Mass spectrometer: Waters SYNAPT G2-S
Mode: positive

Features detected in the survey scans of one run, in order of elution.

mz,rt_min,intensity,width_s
158.966,19.70,4.4e2,23
379.790,19.70,3.3e2,66
489.741,19.70,2.9e2,15
258.882,19.70,2.5e2,35
280.869,19.70,2.4e2,38
405.851,19.70,2.3e2,30
393.826,19.70,2.2e2,43
247.882,19.70,2.2e2,27
329.877,19.70,1.7e2,27
399.804,19.78,8.4e2,19
331.845,19.78,4.3e2,169
309.862,19.78,3.8e2,46
282.907,19.78,3.6e2,38
430.909,19.78,3.3e2,64
389.814,19.78,3.1e2,46
348.882,19.78,2.9e2,58
457.767,19.78,2.9e2,46
437.821,19.78,2.8e2,35
230.892,19.78,2.4e2,16
415.801,19.78,2.2e2,16
318.824,19.78,2.2e2,35
418.768,19.78,1.8e2,27
269.910,19.83,5.5e2,55
492.772,19.83,3.5e2,35
377.854,19.83,3.3e2,43
469.757,19.83,3.2e2,30
403.806,19.83,2.8e2,16
315.857,19.83,2.4e2,28
480.780,19.83,2.1e2,35
415.820,19.83,1.7e2,42
365.104,19.89,7.5e2,187
304.890,19.89,3.4e2,67
286.883,19.89,2.9e2,79
266.915,19.89,2.7e2,23
425.790,19.89,2.5e2,71
234.867,19.89,2.5e2,31
389.783,19.89,2.5e2,97
252.899,19.89,2.5e2,30
552.741,19.89,2.1e2,33
313.848,19.89,1.8e2,40
555.746,19.89,1.4e2,44
295.836,19.97,5.4e2,105
295.874,19.97,3.3e2,38
371.836,19.97,2.7e2,28
317.819,19.97,2.7e2,24
431.805,19.97,2.1e2,27
418.882,19.97,2.0e2,69
284.903,19.97,1.6e2,35
214.919,20.03,5.7e2,38
318.862,20.03,5.1e2,36
429.239,20.03,4.3e2,70
401.801,20.03,3.9e2,58
356.805,20.03,2.4e2,39
354.867,20.03,2.3e2,54
252.876,20.03,2.0e2,46
489.736,20.03,1.9e2,59
457.799,20.03,1.9e2,52
392.815,20.10,6.4e2,170
313.880,20.10,6.2e2,55
347.816,20.10,4.1e2,89
324.832,20.10,3.6e2,336
411.757,20.10,3.5e2,53
325.834,20.10,3.1e2,61
316.872,20.10,2.6e2,43
319.848,20.10,2.5e2,48
409.791,20.10,1.5e2,44
664.171,20.16,5.4e2,216
347.849,20.16,5.0e2,36
467.793,20.16,3.7e2,28
438.824,20.16,2.2e2,23
485.763,20.16,2.0e2,84
434.782,20.16,1.9e2,39
252.907,20.16,1.5e2,31
329.844,20.24,8.3e2,130
385.807,20.24,2.4e2,15
386.800,20.24,2.3e2,28
486.767,20.24,2.2e2,36
352.832,20.24,2.2e2,62
554.745,20.24,2.1e2,66
324.891,20.24,1.7e2,31
345.855,20.30,4.4e2,28
379.818,20.30,3.8e2,59
387.839,20.30,3.4e2,24
263.869,20.30,2.9e2,23
414.837,20.30,2.7e2,64
354.869,20.30,2.5e2,67
367.803,20.30,2.5e2,31
434.774,20.30,2.4e2,39
355.807,20.30,2.1e2,23
446.774,20.30,1.9e2,44
437.810,20.30,1.6e2,20
218.929,20.35,7.1e2,20
267.876,20.35,6.1e2,80
262.859,20.35,5.6e2,56
362.926,20.35,5.4e2,183
424.892,20.35,3.7e2,28
241.888,20.35,3.7e2,215
363.819,20.35,2.9e2,87
218.865,20.35,2.7e2,79
242.886,20.35,2.1e2,62
